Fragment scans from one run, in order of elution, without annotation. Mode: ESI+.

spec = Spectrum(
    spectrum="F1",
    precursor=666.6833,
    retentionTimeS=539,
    x=[59.063,155.076,165.158,264.271,311.295,369.355,608.616,608.632,630.620,631.579,631.651,648.596,648.620,648.637,649.296,666.684],
    int=[14,1,1,2,3,12,6,2,4,5,3,2,4,8,6,100]
)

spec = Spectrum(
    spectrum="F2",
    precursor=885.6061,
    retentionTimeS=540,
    x=[116.970,195.036,524.478,540.419,564.447,565.420,565.493,566.431,566.482,571.471,585.463,586.460,587.465,587.482,588.467,590.482,598.472,598.493,599.504,600.501,614.487,691.522,850.728,867.705,868.634,868.712,868.743,885.608],
    int=[5,100,5,4,4,6,6,8,7,4,4,7,5,4,15,6,4,6,7,11,4,4,5,4,4,29,5,59]
)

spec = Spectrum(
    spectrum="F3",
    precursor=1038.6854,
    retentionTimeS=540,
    x=[116.967,195.036,371.054,389.064,614.560,844.671,1021.834],
    int=[2,48,66,100,2,12,3]
)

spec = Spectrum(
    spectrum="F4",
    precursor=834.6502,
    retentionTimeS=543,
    x=[184.073,281.050,355.069,356.070,357.068,489.392,513.393,515.407,521.454,523.470,535.432,537.448,541.422,547.469,549.485,561.447,563.464,569.452,575.500,577.515,589.479,591.495,617.512,621.484,623.502,645.482,799.671,817.678],
    int=[56,15,37,23,30,78,18,76,57,29,85,73,15,55,56,75,50,36,19,19,100,21,36,17,14,15,17,98]
)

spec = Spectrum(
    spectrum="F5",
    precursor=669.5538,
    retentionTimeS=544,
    x=[59.061,135.116,147.117,149.131,175.147,195.036,215.185,219.204,243.216,257.230,259.240,273.256,287.275,301.218,367.328,369.352,634.586,651.453,652.581,667.371,669.558],
    int=[2,2,5,2,2,7,2,3,3,2,3,2,2,11,5,96,20,3,4,2,100]
)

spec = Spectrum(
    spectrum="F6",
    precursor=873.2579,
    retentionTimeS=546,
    x=[59.063,184.073,185.079,195.035,528.401,553.419,573.439,575.464,576.472,587.505,615.474,656.628,672.625,686.655,760.252,772.522,791.382,814.488,814.619,814.690,815.633,815.697,837.681,855.688,855.730,856.727,870.902,873.262],
    int=[6,18,1,12,1,1,2,1,1,2,1,2,1,1,1,1,1,1,2,1,1,7,1,1,1,2,1,100]
)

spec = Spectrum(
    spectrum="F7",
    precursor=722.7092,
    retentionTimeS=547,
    x=[59.063,369.349,423.343,425.360,437.358,449.362,451.376,463.372,465.394,477.389,479.411,491.409,505.425,507.430,519.438,521.456,533.456,535.468,547.463,561.482,575.505,589.513,646.644,687.612,704.684,705.490,705.601,722.707],
    int=[10,11,5,22,4,2,5,10,3,7,4,6,5,1,3,2,6,4,5,9,2,3,5,2,6,3,2,100]
)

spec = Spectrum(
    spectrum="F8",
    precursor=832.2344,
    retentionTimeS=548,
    x=[149.044,184.072,185.080,207.036,221.084,266.995,281.051,295.086,295.108,299.067,341.011,341.027,355.069,400.980,415.037,429.083,503.094,503.113,544.436,572.463,577.127,627.536,649.503,773.495,815.173,815.219,829.563,832.234],
    int=[1,5,1,1,5,2,7,1,2,1,1,1,31,2,3,7,1,3,1,3,6,1,1,3,2,1,1,100]
)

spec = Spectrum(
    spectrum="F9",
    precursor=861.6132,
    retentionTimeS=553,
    x=[116.968,195.035,411.045,515.410,516.406,540.419,541.424,542.424,547.466,549.486,550.489,561.448,562.451,563.470,564.468,570.447,575.500,576.508,587.465,588.467,590.487,596.466,602.522,604.534,616.499,622.491,826.696,844.705],
    int=[4,100,2,5,8,2,5,13,2,2,6,6,8,5,8,3,3,7,4,10,5,5,5,2,7,3,3,35]
)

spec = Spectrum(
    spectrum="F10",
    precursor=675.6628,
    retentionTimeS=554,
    x=[360.352,640.626,658.640,675.661],
    int=[93,100,4,28]
)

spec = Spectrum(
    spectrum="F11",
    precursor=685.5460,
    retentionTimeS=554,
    x=[239.236,369.349,383.316,384.317,411.346,412.349,439.376,440.380,467.405,468.412,495.439,496.441,523.470,524.473,551.499,552.505,580.544,683.432],
    int=[3,2,16,19,67,100,31,52,12,27,12,28,8,27,8,37,3,3]
)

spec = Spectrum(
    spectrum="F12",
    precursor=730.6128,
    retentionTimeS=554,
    x=[121.104,147.114,175.153,184.071,189.163,243.204,259.245,327.228,367.336,369.351,695.571,715.567,730.602],
    int=[4,3,2,4,3,2,4,3,6,100,25,3,20]
)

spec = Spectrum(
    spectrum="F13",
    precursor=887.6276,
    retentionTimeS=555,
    x=[116.967,195.035,337.275,541.418,542.426,567.441,568.439,575.502,576.502,587.468,588.465,589.477,590.428,590.481,592.498,595.468,596.470,600.502,601.512,602.520,613.473,614.478,616.498,621.485,622.488,870.719,887.616],
    int=[4,100,2,6,8,10,20,3,7,4,10,7,3,13,3,3,4,4,2,6,3,9,3,3,10,40,25]
)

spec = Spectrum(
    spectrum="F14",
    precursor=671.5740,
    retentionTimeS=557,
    x=[137.134,147.115,149.131,161.131,175.151,215.177,219.210,247.245,285.215,285.226,303.233,367.340,369.351,636.596,636.621,671.570],
    int=[3,4,3,4,3,3,2,4,3,3,4,4,100,16,5,70]
)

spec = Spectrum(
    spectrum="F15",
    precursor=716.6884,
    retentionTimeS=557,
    x=[59.063,714.350,716.688],
    int=[35,1,100]
)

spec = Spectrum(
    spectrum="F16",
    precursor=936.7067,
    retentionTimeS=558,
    x=[279.096,311.234,339.292,575.485,575.516,591.441,591.497,599.509,601.517,615.440,615.481,617.453,617.510,623.503,637.483,639.491,643.461,645.485,647.505,649.511,663.490,663.510,669.476,742.603,878.674,901.729,919.722,919.784],
    int=[8,7,5,7,12,12,100,4,9,5,4,20,11,10,36,9,5,5,8,28,14,10,5,46,7,18,92,5]
)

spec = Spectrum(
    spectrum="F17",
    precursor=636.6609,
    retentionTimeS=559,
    x=[268.299,282.313,286.308,296.331,300.335,337.271,354.380,368.386,562.593,576.325,601.486,601.515,618.648,619.625,636.660],
    int=[16,3,1,3,1,1,3,8,1,1,1,2,37,1,100]
)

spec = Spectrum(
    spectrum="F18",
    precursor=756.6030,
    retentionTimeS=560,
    x=[100.117,184.070,337.240,355.250,397.297,416.310,483.360,577.507,696.533,696.585,756.598],
    int=[1,2,23,7,3,1,2,1,1,33,100]
)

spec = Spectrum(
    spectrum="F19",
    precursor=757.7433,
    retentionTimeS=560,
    x=[100.113,184.072,337.238,338.240,355.250,397.297,696.587,697.584,715.572,715.598,757.740],
    int=[31,3,14,11,5,3,7,57,2,2,100]
)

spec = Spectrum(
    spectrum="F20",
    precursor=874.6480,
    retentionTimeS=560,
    x=[195.034,217.018,529.428,543.453,553.433,555.437,563.493,575.471,577.477,589.477,615.494,617.450,619.477,621.483,680.616,857.653,857.733],
    int=[4,45,3,2,2,6,3,6,3,3,2,3,5,2,100,4,4]
)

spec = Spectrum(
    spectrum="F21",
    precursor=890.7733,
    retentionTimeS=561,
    x=[232.991,261.220,573.484,575.503,576.505,577.511,589.483,590.486,591.493,592.500,593.501,597.475,599.503,601.514,602.520,603.530,615.499,616.505,617.502,618.508,619.518,837.724,855.739,873.738,890.768],
    int=[2,4,21,11,5,23,3,5,12,6,7,2,18,11,3,6,2,5,7,2,3,6,75,9,100]
)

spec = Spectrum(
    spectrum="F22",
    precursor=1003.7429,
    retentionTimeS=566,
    x=[59.063,195.037,195.048,259.074,767.556,767.583,767.623,808.591,809.550,809.604,921.696,943.626,959.652,1000.533,1003.734],
    int=[6,4,1,2,1,5,7,7,6,42,3,3,1,1,100]
)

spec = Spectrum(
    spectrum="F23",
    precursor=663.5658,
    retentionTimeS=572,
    x=[135.120,147.119,161.137,215.177,229.198,277.217,294.218,295.228,369.350,439.201,495.264,551.328,589.635,602.952,607.385,607.412,663.563],
    int=[5,4,2,4,3,21,3,35,100,10,16,10,7,4,5,3,62]
)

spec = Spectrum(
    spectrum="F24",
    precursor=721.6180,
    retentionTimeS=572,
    x=[59.064,59.076,184.069,195.030,369.362,451.223,493.431,580.531,685.727,717.597,719.284,721.617],
    int=[6,1,1,4,1,1,3,7,1,11,1,100]
)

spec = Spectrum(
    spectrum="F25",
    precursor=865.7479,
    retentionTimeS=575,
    x=[311.237,519.439,520.443,545.452,546.458,551.500,552.502,565.481,566.483,567.438,568.442,570.455,572.477,574.489,577.520,578.520,591.495,592.498,594.458,598.492,600.507,620.476,621.480,622.487,647.502,648.503,848.682,862.928],
    int=[6,66,100,15,23,8,15,11,18,9,17,5,6,5,5,13,14,32,8,5,5,5,4,8,9,29,46,4]
)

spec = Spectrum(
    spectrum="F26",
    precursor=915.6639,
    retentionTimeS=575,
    x=[116.969,195.035,201.163,267.209,285.233,311.256,312.259,569.453,570.456,595.466,596.471,598.488,602.519,603.540,616.442,616.500,617.515,622.488,623.498,624.504,643.461,644.472,648.499,650.521,670.483,880.729,898.698,912.745],
    int=[5,91,5,5,9,13,7,36,56,60,100,5,6,4,5,10,4,11,6,13,6,12,7,8,7,5,52,4]
)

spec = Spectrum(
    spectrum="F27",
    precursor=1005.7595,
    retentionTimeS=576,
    x=[59.063,184.074,195.037,259.052,259.059,617.985,660.506,684.483,685.510,726.647,769.606,769.637,810.584,810.613,811.591,811.614,811.677,811.689,819.635,920.678,928.730,945.610,945.649,945.685,947.692,961.591,970.716,1005.759],
    int=[4,3,4,1,1,3,5,2,2,2,3,18,3,4,11,6,3,1,3,4,3,1,7,20,11,1,3,100]
)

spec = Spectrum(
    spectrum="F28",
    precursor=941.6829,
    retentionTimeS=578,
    x=[195.035,201.163,267.210,268.213,285.220,311.252,312.260,337.273,338.276,359.258,595.470,596.474,620.475,621.485,622.489,624.502,643.466,644.470,647.499,648.502,669.481,670.489,924.713,938.721],
    int=[19,5,4,2,5,4,2,12,7,2,18,31,3,52,100,2,6,13,3,8,2,4,31,3]
)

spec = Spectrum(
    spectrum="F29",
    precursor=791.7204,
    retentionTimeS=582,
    x=[261.222,263.236,491.408,492.412,493.423,494.427,495.440,496.443,517.424,518.427,519.438,520.442,521.453,522.457,545.453,546.457,547.469,548.473,573.485,574.489,575.500,576.503,601.516,602.520,603.531,604.532,756.654,774.665],
    int=[4,4,47,77,63,100,29,46,22,41,13,25,4,7,24,55,8,18,20,51,10,28,24,73,3,12,10,38]
)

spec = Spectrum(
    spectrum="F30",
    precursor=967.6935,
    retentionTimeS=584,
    x=[131.086,195.036,201.164,267.211,285.221,293.227,311.237,312.241,337.274,338.278,385.272,621.486,622.490,624.505,646.488,647.501,648.504,669.483,670.488,932.718,950.727,964.638],
    int=[2,5,5,4,4,2,4,2,18,9,3,60,100,2,3,49,94,10,23,3,39,6]
)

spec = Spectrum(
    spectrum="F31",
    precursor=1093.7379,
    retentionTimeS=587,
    x=[116.968,195.035,898.704,899.694,899.744,1093.734],
    int=[5,98,6,21,3,100]
)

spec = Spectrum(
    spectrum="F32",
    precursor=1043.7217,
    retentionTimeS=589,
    x=[116.970,195.035,385.269,387.285,597.474,695.505,696.487,696.508,697.516,698.519,698.570,848.709,849.677,944.681,1026.750],
    int=[4,100,2,3,2,6,3,8,33,59,4,3,11,3,3]
)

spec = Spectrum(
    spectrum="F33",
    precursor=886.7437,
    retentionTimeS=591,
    x=[551.499,573.485,575.500,577.515,589.481,599.501,603.529,613.478,851.708,869.712,886.742],
    int=[4,2,85,40,2,2,2,4,3,21,100]
)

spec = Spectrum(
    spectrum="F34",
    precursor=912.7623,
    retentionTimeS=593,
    x=[339.289,575.498,577.515,599.500,601.516,603.530,613.478,615.497,625.515,877.719,895.731,912.757],
    int=[2,3,23,3,73,31,4,2,4,2,18,100]
)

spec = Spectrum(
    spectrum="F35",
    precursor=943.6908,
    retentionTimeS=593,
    x=[131.086,195.036,201.164,267.210,268.214,285.221,293.227,311.241,312.245,313.273,314.276,339.288,340.291,596.474,597.484,598.488,621.485,622.485,623.500,624.504,643.468,644.472,650.518,669.482,670.486,908.712,926.725,940.715],
    int=[2,21,6,5,2,4,2,5,3,13,6,7,3,3,46,74,5,11,52,100,3,6,5,7,18,2,36,5]
)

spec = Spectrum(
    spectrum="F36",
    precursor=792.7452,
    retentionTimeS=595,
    x=[211.206,263.238,265.253,491.409,493.423,495.438,519.439,521.455,523.468,547.469,549.486,575.501,577.516,603.532,757.667,775.675,790.160],
    int=[2,4,2,7,90,100,75,42,3,92,26,78,10,44,2,8,4]
)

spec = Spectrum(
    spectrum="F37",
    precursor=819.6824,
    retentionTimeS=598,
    x=[263.235,264.239,519.438,520.441,521.453,522.456,523.466,524.471,545.452,546.456,547.468,548.471,549.483,550.486,573.484,574.487,575.499,576.502,601.515,602.518,604.534,784.684,802.693,817.079],
    int=[4,2,39,60,70,100,6,11,23,45,30,57,5,8,28,63,14,33,24,66,3,6,28,5]
)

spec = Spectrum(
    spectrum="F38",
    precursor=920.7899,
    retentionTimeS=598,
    x=[311.246,312.241,313.257,337.271,573.483,574.488,575.491,597.484,598.486,599.498,600.502,601.510,605.545,619.524,621.481,622.486,623.498,624.501,625.509,627.527,646.487,647.489,648.502,649.512,651.523,885.723,903.732,917.789],
    int=[8,5,10,6,77,89,84,17,11,48,17,32,5,5,14,10,94,10,28,4,11,21,13,53,4,10,100,7]
)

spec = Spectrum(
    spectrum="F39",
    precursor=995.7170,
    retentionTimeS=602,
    x=[195.036,293.225,311.235,339.288,340.291,648.500,649.514,650.517,695.496,696.500,978.752,992.587],
    int=[3,2,3,5,2,4,59,100,5,12,17,2]
)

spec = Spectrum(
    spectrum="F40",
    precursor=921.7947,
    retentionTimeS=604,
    x=[201.164,267.211,268.214,285.221,286.225,337.274,338.277,339.289,340.293,573.484,574.488,575.501,576.504,599.500,600.504,601.516,602.519,621.485,622.488,623.501,624.504,625.516,626.519,648.503,650.519,886.728,904.741,918.800],
    int=[4,5,3,7,4,8,4,8,4,5,8,8,12,8,16,65,100,17,37,18,38,3,6,4,6,5,55,5]
)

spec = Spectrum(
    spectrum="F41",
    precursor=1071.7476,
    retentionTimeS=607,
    x=[116.967,195.035,876.701,877.701,913.705,1054.662,1071.746],
    int=[5,100,4,16,3,3,99]
)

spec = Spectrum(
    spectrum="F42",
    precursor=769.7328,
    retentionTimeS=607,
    x=[467.407,468.411,495.438,496.442,523.470,524.473,551.499,552.504,579.529,580.535],
    int=[17,26,56,100,31,72,15,40,6,20]
)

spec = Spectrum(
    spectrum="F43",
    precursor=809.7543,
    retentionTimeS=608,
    x=[59.063,184.072,185.078,468.424,495.432,495.453,496.439,496.456,509.441,523.469,524.477,535.465,537.479,538.484,549.499,551.505,552.495,563.495,564.499,578.502,579.523,580.527,605.543,626.510,792.708],
    int=[100,37,5,11,10,8,19,11,9,16,23,10,12,18,5,9,22,11,17,6,6,10,5,5,6]
)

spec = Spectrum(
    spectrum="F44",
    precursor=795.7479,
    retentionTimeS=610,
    x=[493.421,494.426,495.438,496.441,521.454,522.456,523.468,524.472,549.483,550.487,551.500,552.503,577.514,578.519,605.545,606.548,778.693,793.165],
    int=[11,17,60,100,47,89,15,28,37,88,5,12,17,60,5,14,4,3]
)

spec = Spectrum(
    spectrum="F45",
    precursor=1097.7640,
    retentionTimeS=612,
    x=[116.967,195.036,851.708,902.715,903.719,927.723,1097.762],
    int=[5,100,2,6,31,3,95]
)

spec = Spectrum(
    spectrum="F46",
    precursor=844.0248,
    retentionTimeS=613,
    x=[184.072,243.202,523.458,523.479,524.468,544.531,547.473,549.466,569.441,571.453,571.474,573.488,577.529,599.495,825.651,825.673,825.725],
    int=[25,6,76,18,18,9,35,19,10,29,5,58,53,35,9,100,17]
)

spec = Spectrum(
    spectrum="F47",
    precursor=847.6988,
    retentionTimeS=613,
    x=[237.221,245.226,263.236,264.239,265.252,313.273,547.468,548.471,549.482,550.485,551.500,552.504,573.483,574.486,575.498,576.501,577.513,578.518,601.514,602.517,603.530,604.532,812.716,830.725,845.031],
    int=[2,2,7,3,3,3,64,83,82,100,2,4,61,85,59,84,6,11,52,87,3,7,8,44,7]
)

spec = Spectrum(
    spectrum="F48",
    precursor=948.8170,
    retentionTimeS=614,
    x=[265.252,295.240,311.235,313.251,337.271,339.287,573.482,575.492,599.500,601.515,602.519,603.522,625.508,626.519,627.523,628.535,629.534,647.495,648.502,649.513,650.522,651.529,653.539,675.525,677.543,913.755,931.766,945.732],
    int=[2,3,3,8,4,6,4,2,8,100,35,34,4,5,7,4,5,4,7,76,6,71,3,3,4,6,77,5]
)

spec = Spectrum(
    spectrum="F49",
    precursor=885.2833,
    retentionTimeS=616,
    x=[313.273,537.484,551.500,552.504,563.498,564.502,565.515,575.499,580.823,581.831,585.483,586.487,587.497,588.500,589.519,597.489,599.496,601.516,611.498,612.501,612.879,613.883,625.514,866.822,867.727,867.826,868.742,885.284],
    int=[14,14,59,32,49,25,19,13,49,26,22,16,26,14,16,15,22,20,59,37,25,13,14,39,33,21,46,100]
)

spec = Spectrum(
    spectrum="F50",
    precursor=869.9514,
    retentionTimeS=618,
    x=[250.259,265.259,299.261,524.466,549.472,549.496,550.493,551.482,551.504,552.507,561.488,563.506,569.450,572.563,572.591,573.485,575.511,576.499,587.505,589.520,596.468,597.489,598.476,599.483,601.518,624.500,834.707,852.677],
    int=[4,3,3,10,4,12,8,5,21,8,100,98,4,16,10,18,42,13,28,24,18,7,16,4,73,6,7,5]
)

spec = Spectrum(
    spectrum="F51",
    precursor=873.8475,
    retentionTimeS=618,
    x=[243.211,245.226,261.221,262.224,263.238,264.240,265.253,313.274,314.278,337.274,339.289,340.293,550.488,573.486,574.489,575.499,576.502,577.516,578.519,599.500,600.503,601.517,602.519,603.534,604.535,838.733,856.741,870.965],
    int=[3,2,8,3,7,3,2,6,3,3,4,3,3,45,66,78,100,38,59,66,96,27,53,3,7,15,85,8]
)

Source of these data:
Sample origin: Homo sapiens
This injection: time: 3 months; treatment: aromatase inhibitor therapy; material: serum; method: positive mode; clinical group: stopped therapy within 6 months due to arthralgia
Project: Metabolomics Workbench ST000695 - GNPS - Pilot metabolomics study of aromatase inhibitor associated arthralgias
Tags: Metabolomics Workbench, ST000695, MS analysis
